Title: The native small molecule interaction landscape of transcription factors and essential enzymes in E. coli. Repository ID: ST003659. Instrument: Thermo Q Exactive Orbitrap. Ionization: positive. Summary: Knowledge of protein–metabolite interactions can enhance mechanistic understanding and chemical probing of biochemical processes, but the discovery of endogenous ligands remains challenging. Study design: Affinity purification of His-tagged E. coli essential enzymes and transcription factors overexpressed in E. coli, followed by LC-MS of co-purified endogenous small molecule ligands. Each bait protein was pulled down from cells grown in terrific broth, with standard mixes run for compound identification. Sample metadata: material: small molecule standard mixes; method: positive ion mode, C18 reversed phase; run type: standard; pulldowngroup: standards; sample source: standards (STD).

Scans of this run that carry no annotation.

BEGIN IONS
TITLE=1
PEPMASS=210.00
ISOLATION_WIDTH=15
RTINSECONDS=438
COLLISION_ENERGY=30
53.0394 16
55.0551 18
57.0707 46
67.0549 16
69.0706 31
80.9483 36
81.0704 30
83.0859 18
93.0372 14
93.0702 19
95.0496 36
95.0859 33
97.0654 15
107.0857 24
109.1015 26
111.0805 15
119.0854 16
121.1009 19
141.0003 58
149.0232 79
149.0958 14
158.0269 40
160.9167 30
163.9765 17
171.0135 37
177.9558 25
186.9683 32
187.0080 20
191.1430 20
191.9721 17
192.9617 20
201.0242 75
202.9637 100
207.1371 17
209.1159 28
209.1530 40
END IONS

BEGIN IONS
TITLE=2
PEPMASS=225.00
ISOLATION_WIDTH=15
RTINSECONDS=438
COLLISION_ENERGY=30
53.0394 12
57.0706 17
58.0657 6
67.0549 8
69.0705 17
71.0497 6
71.0861 6
79.0549 7
81.0704 15
83.0862 10
90.9771 100
93.0370 8
93.0703 16
95.0495 20
95.0859 17
97.0652 8
105.0448 6
107.0857 10
109.0648 6
109.1014 12
119.0859 7
121.0652 7
121.1011 9
123.0804 9
141.0003 19
158.9639 8
165.0542 9
171.0136 6
185.0293 12
201.0244 6
215.0399 22
219.0463 15
219.1740 10
223.1321 6
224.1278 24
225.0427 24
END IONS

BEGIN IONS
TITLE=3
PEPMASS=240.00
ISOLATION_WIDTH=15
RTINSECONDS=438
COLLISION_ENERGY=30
55.0550 8
57.0707 33
58.0659 34
67.0549 9
69.0706 15
71.0862 11
73.0474 7
81.0704 22
83.0860 10
85.1017 7
89.0601 8
91.0583 18
93.0372 7
93.0702 8
95.0858 25
97.0650 5
97.1014 7
107.0520 6
107.0858 7
109.1014 12
119.0857 6
121.1011 10
123.1170 13
135.0804 7
135.1167 7
208.8828 6
209.1170 6
218.8678 8
223.0634 26
226.8933 16
231.0357 6
235.1690 20
237.0791 100
237.1473 14
238.0801 21
239.0709 15
END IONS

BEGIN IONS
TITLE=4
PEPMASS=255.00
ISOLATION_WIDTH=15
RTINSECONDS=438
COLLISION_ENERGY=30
51.9408 24
55.0550 26
57.0707 100
67.0549 33
69.0705 46
71.0861 38
79.0547 15
80.9482 17
81.0704 55
83.0861 35
85.0651 14
88.0760 22
93.0369 20
93.0701 23
95.0493 14
95.0859 58
97.0650 18
97.1016 21
98.9845 35
107.0857 25
109.1013 35
121.1014 24
123.0801 14
123.1167 15
133.1009 16
135.1169 18
149.0230 43
209.1167 32
215.0400 15
218.8676 33
219.8739 18
245.0509 15
249.1847 94
251.0468 14
251.1266 34
253.1419 16
END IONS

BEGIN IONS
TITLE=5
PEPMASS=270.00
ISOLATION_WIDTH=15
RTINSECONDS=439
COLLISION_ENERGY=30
51.9407 28
55.0550 30
57.0707 100
67.0549 29
67.9355 10
69.0705 40
70.0658 17
71.0862 60
81.0704 49
83.0861 38
85.0651 10
85.1016 28
88.0762 32
93.0703 14
95.0859 66
97.1015 23
106.0864 20
107.0856 13
109.1014 42
111.1171 16
119.0857 10
121.1012 16
123.0804 13
123.1169 21
135.1167 13
149.0233 10
149.1324 10
163.1478 10
208.8838 10
218.8680 56
219.8704 19
220.8844 20
236.8787 22
256.2636 13
265.1792 13
270.3145 12
END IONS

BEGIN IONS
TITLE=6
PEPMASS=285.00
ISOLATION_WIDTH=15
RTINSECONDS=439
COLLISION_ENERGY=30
51.9408 17
55.0550 28
57.0707 59
67.0549 24
69.0706 45
71.0863 32
81.0704 43
83.0861 40
85.1018 16
88.0762 22
89.0602 19
93.0372 23
93.0703 18
95.0859 51
97.0653 15
97.1015 34
102.9486 25
107.0859 15
109.1016 36
121.1014 19
123.1169 16
135.1169 17
149.0233 62
208.8837 19
218.8684 51
219.8696 14
220.8843 34
236.8781 16
242.2484 13
281.2953 14
282.2250 14
282.2782 68
283.2595 38
284.2949 100
284.3303 18
285.2977 21
END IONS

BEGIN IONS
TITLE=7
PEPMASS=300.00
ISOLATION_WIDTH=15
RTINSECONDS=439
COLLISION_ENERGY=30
51.9407 22
55.0550 25
57.0706 100
67.0549 25
69.0705 59
71.0862 45
80.0501 64
80.9485 33
81.0704 51
83.0860 40
85.1016 25
88.0761 21
90.9769 43
93.0370 27
93.0703 23
95.0860 78
97.0653 20
97.1014 30
107.0857 28
109.1013 56
121.1012 32
123.0808 24
123.1169 23
149.0233 27
218.8682 93
219.8712 23
220.8838 30
236.8786 24
237.1122 24
279.2321 24
282.2783 23
293.1746 32
295.1901 21
299.0608 79
299.2950 28
300.0602 20
END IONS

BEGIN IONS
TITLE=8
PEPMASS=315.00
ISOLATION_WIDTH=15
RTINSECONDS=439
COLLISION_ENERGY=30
55.0550 6
57.0706 20
59.0319 13
61.0111 14
67.0549 7
69.0705 11
71.0862 14
73.0474 13
75.0267 24
77.0423 73
79.0215 26
81.0704 7
83.0861 12
85.1017 8
91.0579 79
93.0371 100
94.0359 5
95.0163 8
95.0339 4
95.0859 7
97.1015 13
105.0733 24
109.1014 4
111.1169 7
119.0888 11
133.1042 5
147.1199 4
161.1353 4
209.1171 8
237.1117 7
301.2919 5
309.2037 5
309.3259 5
310.3088 13
313.2734 22
314.2760 4
END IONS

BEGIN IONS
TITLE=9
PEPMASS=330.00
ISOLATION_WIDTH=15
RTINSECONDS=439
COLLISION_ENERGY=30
55.0550 9
57.0706 24
67.0549 7
69.0705 11
71.0862 15
75.0266 42
77.0423 10
81.0706 9
83.0862 8
91.0579 9
91.7553 7
93.0370 100
95.0161 7
95.0857 17
97.1014 8
98.9844 15
105.0738 6
107.0854 6
109.1013 9
111.1170 4
121.1011 6
123.1172 5
185.2120 5
209.1167 6
218.8681 6
237.1139 5
239.2365 9
295.3745 5
310.3104 15
313.2743 7
325.2910 36
326.2946 9
327.0775 10
328.3391 15
329.3226 7
330.3361 10
END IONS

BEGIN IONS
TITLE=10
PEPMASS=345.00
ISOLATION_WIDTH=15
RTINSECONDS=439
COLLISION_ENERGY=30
57.0706 12
59.0320 20
61.0111 20
62.9905 3
67.0548 3
69.0706 7
71.0861 11
73.0475 16
75.0267 37
77.0057 4
77.0423 48
79.0215 10
81.0704 2
83.0859 5
85.1016 4
91.0578 49
92.0568 2
93.0370 60
94.0359 3
95.0861 3
97.1016 8
105.0734 18
111.1168 3
119.0886 9
125.1324 3
133.1044 5
145.1042 4
147.1194 4
161.1351 3
175.1510 3
329.3229 100
330.3260 25
331.3243 6
341.3055 7
342.3083 3
343.3399 12
END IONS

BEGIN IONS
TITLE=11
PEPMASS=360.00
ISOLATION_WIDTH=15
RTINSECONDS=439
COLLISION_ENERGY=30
55.0550 12
57.0706 45
67.0549 14
69.0705 18
71.0862 25
75.0266 9
80.9482 10
81.0705 21
83.0861 13
85.1017 21
90.9772 12
91.0576 9
93.0371 100
94.0365 6
95.0858 31
97.1013 13
107.0523 10
107.0855 6
109.0317 8
109.1014 23
111.1169 7
117.0727 7
121.1012 6
123.1168 10
137.1323 5
266.9806 8
267.2676 13
341.3050 34
342.3071 7
345.3184 29
346.3197 10
353.2654 77
354.2686 24
355.0691 6
355.2769 9
358.3669 13
END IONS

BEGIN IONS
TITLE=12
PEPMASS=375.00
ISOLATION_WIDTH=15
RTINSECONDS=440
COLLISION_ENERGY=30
55.0549 12
57.0706 25
61.0111 14
67.0549 12
69.0704 15
71.0861 18
73.0474 18
75.0267 34
77.0423 40
79.0214 12
80.9484 20
81.0704 11
83.0860 16
85.1014 9
88.0759 10
89.0600 12
91.0578 81
93.0370 100
95.0161 10
95.0857 15
97.1013 12
101.0600 10
105.0733 16
109.1012 12
111.1168 10
129.0543 12
147.0654 11
329.3231 43
330.3267 16
343.3385 37
344.3408 13
355.0679 10
357.2073 9
357.3527 24
358.3562 12
369.3174 13
END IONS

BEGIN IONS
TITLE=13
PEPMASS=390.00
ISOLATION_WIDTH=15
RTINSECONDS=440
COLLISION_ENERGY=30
55.0551 5
57.0706 18
67.0550 7
69.0705 9
71.0862 19
75.0267 6
77.0424 3
80.9484 6
81.0705 10
83.0862 8
85.1014 4
89.0602 6
91.0577 4
93.0371 16
95.0860 12
97.1015 5
107.0526 25
107.0857 4
109.1016 9
112.1123 9
113.1326 4
121.1012 4
123.1168 4
149.0233 100
150.0268 11
167.0339 16
167.0551 17
169.0349 10
195.1220 6
197.2011 15
377.3543 7
383.3345 14
384.3362 6
385.3342 12
386.3329 4
389.3271 3
END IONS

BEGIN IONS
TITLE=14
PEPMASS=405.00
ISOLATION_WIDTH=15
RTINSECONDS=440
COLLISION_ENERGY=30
55.0550 12
57.0707 33
64.9781 12
67.0549 11
69.0705 24
71.0862 21
75.0266 23
77.0423 16
80.9484 26
81.0704 22
82.9454 15
83.0861 24
85.1017 14
89.0602 14
91.0578 16
93.0371 48
95.0859 26
97.1015 13
102.9851 16
107.0526 94
109.1015 28
117.0732 14
120.9956 11
121.1011 11
131.0888 10
135.0112 17
144.0805 15
147.0656 17
167.0552 33
169.0350 30
183.0500 24
195.1230 12
399.3059 14
399.3492 100
400.3504 34
401.3485 14
END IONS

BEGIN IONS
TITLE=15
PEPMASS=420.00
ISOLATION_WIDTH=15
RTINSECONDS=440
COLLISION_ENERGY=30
55.0550 14
57.0706 68
67.0548 8
69.0703 18
71.0862 100
72.0895 8
75.0267 9
80.9483 16
81.0703 20
83.0860 11
85.1017 50
89.0601 21
90.9773 22
91.0542 9
93.0370 31
93.0702 8
95.0860 19
107.0526 39
109.1014 15
117.0729 8
119.0856 87
120.0893 10
123.1167 10
127.1483 16
133.0861 9
149.0233 87
150.0265 9
167.0556 20
237.0792 20
239.1492 11
253.0415 29
309.1044 10
365.1658 21
413.2663 43
413.3643 8
414.2693 12
END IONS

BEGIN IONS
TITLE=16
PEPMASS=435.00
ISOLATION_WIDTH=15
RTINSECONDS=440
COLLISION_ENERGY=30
55.0550 13
57.0707 25
64.9781 11
69.0706 24
71.0861 19
75.0267 7
80.9484 28
81.0705 20
82.9454 11
83.0861 17
85.1015 8
89.0601 27
90.9770 32
93.0371 17
95.0860 23
97.1015 11
98.9845 10
107.0526 18
109.1014 20
123.1171 8
133.0860 11
158.9640 11
164.9850 7
167.0556 18
183.0500 9
226.9513 100
237.0788 17
239.1485 25
362.9249 9
399.3468 8
410.3810 24
419.3372 12
429.2605 10
429.3183 16
429.3721 7
430.3215 7
END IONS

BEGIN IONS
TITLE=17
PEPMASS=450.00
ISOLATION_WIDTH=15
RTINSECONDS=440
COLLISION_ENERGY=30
55.0550 16
57.0707 56
59.0611 12
64.9781 19
67.0549 11
69.0706 32
71.0862 24
80.9483 39
81.0704 26
82.9451 11
83.0861 29
85.1016 18
89.0601 45
91.0579 25
93.0369 14
95.0858 34
97.1014 13
109.1014 33
123.1168 24
133.0860 21
135.1166 15
149.0233 50
170.1541 23
198.1859 31
239.1492 30
271.0598 100
272.0629 22
282.2797 23
283.2831 10
310.3098 15
359.0269 11
428.1344 25
443.2347 12
443.3351 42
445.1634 17
447.0914 15
END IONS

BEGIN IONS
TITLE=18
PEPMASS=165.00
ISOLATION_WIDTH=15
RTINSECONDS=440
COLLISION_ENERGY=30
51.9401 29
67.9348 19
72.0443 38
72.9370 27
81.0704 35
83.0860 20
89.0714 48
90.9481 41
90.9770 20
93.0370 20
93.0703 22
95.0496 22
95.0859 24
104.9636 52
107.0857 32
108.9585 18
109.0650 59
109.1015 22
114.9483 25
119.9512 30
122.9740 55
123.0805 47
132.9585 82
134.0725 20
137.0595 20
146.9745 18
149.0232 33
150.9687 23
153.0907 27
157.0176 23
158.0169 22
158.1538 37
163.0389 56
163.1115 100
163.9770 19
165.0909 21
END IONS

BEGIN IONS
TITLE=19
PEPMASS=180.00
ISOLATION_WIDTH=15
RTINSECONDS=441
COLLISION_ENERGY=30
51.9407 37
67.0549 16
67.9355 22
69.0705 18
73.0290 18
81.0704 28
83.9303 16
88.0221 19
91.0546 16
93.0704 22
95.0859 43
102.9484 22
105.0337 35
107.0857 22
109.0652 18
109.1013 23
116.9663 39
119.0859 19
119.9510 31
121.1011 29
123.0805 48
130.9818 30
132.1018 24
132.9588 54
137.0960 24
144.9975 17
149.0232 49
150.9510 21
159.0130 100
163.9770 39
173.0784 23
177.9563 32
178.1073 29
179.0335 54
179.1062 20
180.1009 24
END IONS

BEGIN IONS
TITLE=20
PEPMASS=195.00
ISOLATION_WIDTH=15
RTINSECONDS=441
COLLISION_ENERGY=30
55.0551 27
57.0706 54
67.0549 21
69.0705 68
71.0498 18
74.0971 100
79.0547 20
81.0704 42
83.0861 29
89.0603 40
93.0373 17
93.0703 28
95.0496 28
95.0859 49
97.0653 17
100.0760 33
105.0701 16
107.0857 32
109.0650 22
109.1014 32
111.1171 31
119.0857 23
121.1014 34
123.0805 27
133.1009 17
135.0440 18
135.1166 19
137.0959 27
139.1115 47
156.9983 24
167.0696 27
172.9932 16
187.0085 49
191.1428 27
194.1168 29
195.1740 39
END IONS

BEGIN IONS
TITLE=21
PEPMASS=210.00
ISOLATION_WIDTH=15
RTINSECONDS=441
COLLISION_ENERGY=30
53.0394 18
55.0549 18
57.0706 35
67.0549 16
69.0705 22
80.9484 38
81.0704 28
83.0496 13
83.0860 18
88.0761 13
93.0373 14
93.0702 17
95.0494 31
95.0859 32
97.0651 14
107.0859 19
109.1013 20
119.0856 16
121.1015 19
123.0804 14
141.0004 56
149.0233 59
158.0268 33
160.9167 21
171.0137 37
177.9559 20
186.9691 29
187.0086 19
191.1422 16
191.9720 14
192.9617 14
201.0242 55
202.9635 100
207.1367 15
209.1168 25
209.1532 35
END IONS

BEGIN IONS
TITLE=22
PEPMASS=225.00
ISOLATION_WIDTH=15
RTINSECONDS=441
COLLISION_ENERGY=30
53.0394 10
55.0550 8
57.0706 14
58.0659 6
67.0549 9
69.0705 13
71.0498 6
79.0546 9
81.0704 16
83.0860 11
90.9771 100
93.0703 18
95.0495 20
95.0858 19
97.0651 7
97.1015 6
107.0858 11
109.0649 6
109.1015 11
111.0805 5
119.0855 7
121.0646 8
121.1013 9
123.0804 9
135.1164 6
141.0003 19
165.0543 11
185.0292 14
201.0233 7
215.0398 21
219.0470 13
219.1732 9
223.1313 6
224.1277 21
225.0424 22
225.1098 6
END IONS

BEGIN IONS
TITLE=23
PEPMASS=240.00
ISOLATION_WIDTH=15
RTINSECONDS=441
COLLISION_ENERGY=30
51.9407 6
55.0550 7
57.0706 31
58.0659 28
67.0549 10
69.0705 12
71.0861 11
73.0474 7
81.0704 20
83.0859 10
89.0601 8
91.0583 19
93.0371 8
93.0703 8
95.0859 19
97.0652 6
97.1015 6
107.0531 6
107.0860 7
109.1013 12
121.1013 6
123.0806 6
123.1169 11
135.0800 6
135.1165 6
179.1067 5
201.0237 5
209.1171 6
218.8683 8
223.0635 23
226.8932 16
235.1688 19
237.0790 100
237.1470 15
238.0799 24
239.0711 16
END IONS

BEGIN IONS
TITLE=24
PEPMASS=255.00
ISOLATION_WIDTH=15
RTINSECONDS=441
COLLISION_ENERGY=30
51.9408 41
55.0551 28
57.0706 89
67.0549 31
69.0706 43
71.0496 20
71.0862 45
79.0547 16
80.9483 20
81.0703 61
83.0859 46
85.0651 18
93.0369 19
93.0701 18
95.0494 17
95.0859 66
97.1017 26
98.9846 53
107.0859 23
109.1014 44
119.0855 20
121.1011 27
135.1166 20
149.0232 37
209.1169 34
215.0409 22
218.8677 35
233.1535 16
236.8780 16
237.1111 16
245.0504 20
249.1844 100
250.1873 18
251.1262 32
253.1413 17
255.2314 17
END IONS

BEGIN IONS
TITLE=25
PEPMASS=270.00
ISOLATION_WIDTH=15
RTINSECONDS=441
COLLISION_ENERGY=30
51.9407 24
55.0550 20
57.0706 100
67.0549 28
69.0705 43
70.0657 15
71.0497 12
71.0862 54
72.9377 9
81.0704 39
83.0861 35
85.1016 23
88.0762 36
93.0369 10
93.0704 14
95.0859 51
97.0652 13
97.1016 24
106.0863 17
107.0856 10
109.1014 37
111.1169 11
121.1011 14
123.0803 10
123.1167 19
133.1008 9
135.1166 12
208.8834 11
218.8680 53
219.8718 19
220.8850 20
236.8784 20
256.2636 11
265.1792 9
267.1202 10
270.3148 15
END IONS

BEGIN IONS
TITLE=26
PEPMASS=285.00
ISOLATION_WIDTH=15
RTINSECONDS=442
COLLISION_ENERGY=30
51.9407 20
55.0551 23
57.0706 56
67.0548 25
69.0705 46
71.0862 28
81.0704 39
83.0859 32
85.1018 15
88.0760 19
89.0602 17
93.0372 14
93.0703 14
95.0859 49
97.1015 25
102.9485 19
107.0857 13
109.1013 26
111.0805 13
121.1012 15
123.1168 14
135.1165 13
149.0231 58
208.8825 20
218.8680 49
219.8695 12
220.8841 38
226.8936 13
236.8788 16
242.2481 18
281.2956 17
282.2781 61
283.2628 31
284.2947 100
284.3306 19
285.2980 18
END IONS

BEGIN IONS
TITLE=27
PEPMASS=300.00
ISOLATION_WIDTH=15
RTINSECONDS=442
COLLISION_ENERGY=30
51.9407 24
55.0549 26
57.0706 100
67.0548 29
69.0706 45
71.0861 60
80.0501 68
80.9482 30
81.0704 42
83.0862 40
85.1016 19
90.9771 49
93.0368 21
93.0702 33
95.0859 62
97.0650 20
97.1014 27
107.0856 27
109.1014 53
119.0856 20
121.1010 30
123.1166 27
135.1167 23
149.0232 39
218.8685 71
219.1743 21
219.8713 21
220.8835 34
236.8784 24
282.2779 19
283.0298 20
293.1732 20
295.1146 23
299.0614 61
299.2949 26
300.0617 21
END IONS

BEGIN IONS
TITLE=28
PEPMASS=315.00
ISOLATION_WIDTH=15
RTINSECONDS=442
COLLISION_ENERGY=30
55.0550 8
57.0343 4
57.0706 24
59.0319 24
61.0111 27
62.9903 6
67.0549 8
69.0705 15
71.0862 15
73.0474 19
75.0267 34
77.0059 5
77.0423 94
78.0417 5
79.0216 29
81.0007 4
81.0704 7
83.0861 14
85.1017 9
91.0578 89
93.0370 100
95.0163 10
95.0858 9
97.1015 14
105.0733 24
109.1014 5
111.1169 8
119.0888 10
133.1043 5
209.1171 11
237.1119 7
309.2020 6
309.3262 7
310.3087 17
313.2731 25
314.2767 5
END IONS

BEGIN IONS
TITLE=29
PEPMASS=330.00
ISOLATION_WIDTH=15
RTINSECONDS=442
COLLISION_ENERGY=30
55.0550 8
57.0706 21
59.0321 6
61.0111 9
62.9903 5
67.0550 7
69.0705 10
71.0862 13
75.0267 35
77.0423 14
79.0217 6
80.9483 6
81.0704 12
83.0860 8
85.1018 10
91.0581 9
91.7551 8
93.0370 100
95.0337 7
95.0860 13
97.1015 10
98.9844 12
105.0735 5
109.1013 9
218.8692 10
220.8853 5
239.2368 6
308.9009 5
310.3105 12
313.2729 7
325.2927 36
326.2956 12
327.0780 8
328.3383 14
329.3228 12
330.3382 9
END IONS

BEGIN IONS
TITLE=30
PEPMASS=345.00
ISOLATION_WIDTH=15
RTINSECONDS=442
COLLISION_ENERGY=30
55.0550 3
57.0707 7
59.0319 27
61.0111 22
67.0548 5
69.0705 6
71.0862 7
73.0474 23
75.0267 38
76.0262 3
77.0059 3
77.0423 52
79.0215 11
83.0860 7
85.1016 2
91.0578 54
93.0370 63
94.0364 3
97.1015 9
105.0734 18
111.1172 5
119.0888 8
125.1323 3
133.1045 5
145.1042 9
147.1199 4
161.1357 3
189.1665 3
231.2133 2
259.2450 2
329.3229 100
330.3256 31
331.3247 6
341.3043 4
343.3390 13
344.3424 5
END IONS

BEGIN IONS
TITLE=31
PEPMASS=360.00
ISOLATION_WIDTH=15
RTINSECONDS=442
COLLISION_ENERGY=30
55.0549 11
57.0706 47
64.9780 6
67.0549 16
69.0706 19
71.0862 31
75.0266 10
80.9484 13
81.0703 27
83.0860 14
85.1017 15
89.0604 6
90.9772 12
91.0578 8
93.0370 86
93.0703 6
95.0859 32
97.1017 14
107.0525 10
107.0855 6
109.1014 23
111.1170 7
121.1012 8
123.1168 17
125.1323 6
226.9518 8
266.9824 10
267.2671 16
341.3047 33
342.3080 8
345.3185 24
346.3185 6
353.2657 100
354.2700 25
355.2753 12
358.3688 15
END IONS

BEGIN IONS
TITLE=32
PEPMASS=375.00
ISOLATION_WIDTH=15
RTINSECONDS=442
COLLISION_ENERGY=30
55.0550 9
57.0707 27
59.0319 13
61.0112 20
67.0548 12
69.0706 16
71.0862 25
73.0474 17
75.0266 35
77.0423 52
79.0214 14
80.9485 19
81.0702 12
83.0863 15
85.1015 12
89.0602 15
91.0578 100
93.0371 89
95.0162 10
95.0860 18
97.1014 15
101.0599 9
105.0737 19
109.1012 12
111.1171 10
129.0544 10
147.0647 12
167.0551 26
195.1218 8
299.0614 14
329.3235 24
330.3253 9
343.3378 26
355.0695 11
357.3528 12
369.3165 10
END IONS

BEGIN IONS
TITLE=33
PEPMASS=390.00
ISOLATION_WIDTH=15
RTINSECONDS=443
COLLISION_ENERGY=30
55.0550 6
57.0706 19
64.9781 4
67.0548 5
69.0705 11
71.0862 22
75.0268 4
77.0423 5
80.9484 8
81.0704 11
83.0861 8
89.0601 6
93.0370 18
95.0162 3
95.0859 11
97.1016 7
107.0526 26
109.1018 7
111.1170 4
112.1121 10
121.1014 5
123.1169 6
149.0232 100
149.0445 4
150.0266 8
167.0340 16
167.0553 18
169.0348 9
197.2013 13
198.1852 4
377.3527 8
383.3352 13
384.3380 7
385.3341 13
386.3325 4
389.3272 4
END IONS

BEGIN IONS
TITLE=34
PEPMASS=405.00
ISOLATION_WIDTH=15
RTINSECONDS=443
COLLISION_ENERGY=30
55.0550 16
57.0707 36
61.0112 8
64.9782 11
67.0548 14
69.0705 25
71.0862 17
75.0267 14
77.0422 21
80.9483 28
81.0704 19
82.9453 8
83.0862 13
85.1016 13
89.0602 13
91.0580 22
93.0370 45
95.0858 24
97.1015 12
107.0526 100
109.1015 21
111.1163 9
117.0730 28
119.0862 8
123.1171 10
135.0110 10
147.0654 13
167.0552 33
169.0346 26
183.0503 25
195.1232 9
399.3056 10
399.3488 88
400.3031 9
400.3512 26
401.3462 11
END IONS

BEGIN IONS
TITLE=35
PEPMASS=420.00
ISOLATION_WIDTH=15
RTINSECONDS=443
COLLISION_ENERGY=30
55.0551 11
57.0706 77
64.9782 11
69.0705 21
71.0862 96
75.0266 9
77.0423 9
80.9484 26
81.0704 17
83.0860 15
85.1017 59
89.0603 24
90.9772 12
93.0373 29
95.0857 18
97.1016 15
107.0526 42
109.1011 18
119.0857 100
120.0890 8
123.1169 10
127.1483 20
133.0861 14
135.1168 9
149.0232 100
167.0558 16
237.0783 25
238.0798 8
239.1488 19
253.0419 23
309.1050 9
365.1659 20
413.2661 37
413.3194 8
414.2702 17
417.3446 12
END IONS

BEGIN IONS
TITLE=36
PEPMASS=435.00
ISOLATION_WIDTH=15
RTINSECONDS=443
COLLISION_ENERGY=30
55.0550 36
57.0706 73
64.9780 40
67.0549 27
69.0705 65
71.0862 47
80.9484 68
81.0703 45
82.9455 26
83.0860 39
85.1017 23
89.0601 100
90.9771 78
93.0371 46
95.0859 62
97.0651 29
97.1015 30
98.9846 25
107.0525 44
109.1014 51
123.1171 35
133.0864 47
149.0231 24
158.9639 30
167.0556 36
169.0344 24
226.9525 29
237.0789 42
239.1487 77
399.3484 23
410.3802 66
419.3363 26
420.3389 23
421.3481 30
429.2604 34
429.3178 30
END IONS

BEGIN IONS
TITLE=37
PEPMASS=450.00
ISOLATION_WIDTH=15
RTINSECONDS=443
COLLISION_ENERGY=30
55.0550 23
57.0706 56
59.0611 21
64.9780 28
67.0550 18
69.0705 39
71.0861 43
73.0474 16
80.9482 51
81.0702 24
82.9454 21
83.0860 20
85.1017 26
89.0602 49
90.9771 16
91.0579 70
93.0369 26
95.0858 41
97.1016 19
109.1013 28
123.1170 21
133.0860 19
149.0232 82
167.0557 26
170.1541 13
198.1850 22
239.0940 40
239.1493 35
271.0595 100
272.0638 20
282.2790 24
299.0614 15
428.1340 27
429.1380 13
443.3329 30
445.1594 24
END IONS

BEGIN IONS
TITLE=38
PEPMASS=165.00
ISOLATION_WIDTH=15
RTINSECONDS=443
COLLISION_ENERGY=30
51.9407 25
67.9355 18
72.0450 30
72.9377 22
81.0704 32
83.0859 16
89.0714 37
90.9481 38
91.0545 13
93.0370 15
93.0703 17
95.0495 22
95.0860 18
96.9380 16
104.9635 47
107.0857 25
108.9585 14
109.0650 45
109.1014 17
114.9483 17
119.9510 24
122.9740 37
123.0805 34
132.9585 61
134.0725 18
137.0596 19
149.0232 26
150.9687 19
153.0909 21
157.0178 24
158.0167 18
158.1539 27
161.0957 13
163.0388 51
163.1115 100
165.0909 16
END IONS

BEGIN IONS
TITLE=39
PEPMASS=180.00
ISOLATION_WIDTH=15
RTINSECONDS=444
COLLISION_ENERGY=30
51.9407 31
58.0658 19
67.0549 16
67.9355 16
69.0705 16
73.0290 21
81.0704 29
83.0861 19
88.0220 23
93.0704 21
95.0859 35
102.9484 20
105.0338 30
107.0857 22
109.0650 17
109.1014 19
116.9663 35
119.9510 29
121.1012 26
123.0804 44
123.1170 16
130.9817 27
132.1018 19
132.9588 49
137.0961 22
144.9974 16
149.0232 41
150.9507 16
159.0130 100
163.9769 39
173.0784 20
177.9563 27
178.1072 21
179.0337 46
179.1061 18
180.1008 18
END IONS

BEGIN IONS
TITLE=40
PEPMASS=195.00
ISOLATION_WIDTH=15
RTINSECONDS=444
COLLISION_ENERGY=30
55.0550 28
57.0706 54
67.0548 22
69.0706 69
74.0970 100
81.0704 54
83.0860 33
85.0653 20
89.0601 43
93.0370 23
93.0703 35
95.0496 39
95.0860 55
100.0759 38
105.0699 21
107.0857 40
109.0650 20
109.1014 40
111.1171 44
119.0856 31
121.1013 39
123.0807 26
133.1007 20
135.0440 27
135.1167 28
137.0963 28
139.1115 54
156.9982 36
167.0699 30
187.0083 50
191.1428 35
193.0843 19
193.1204 23
194.1169 31
195.1011 21
195.1741 43
END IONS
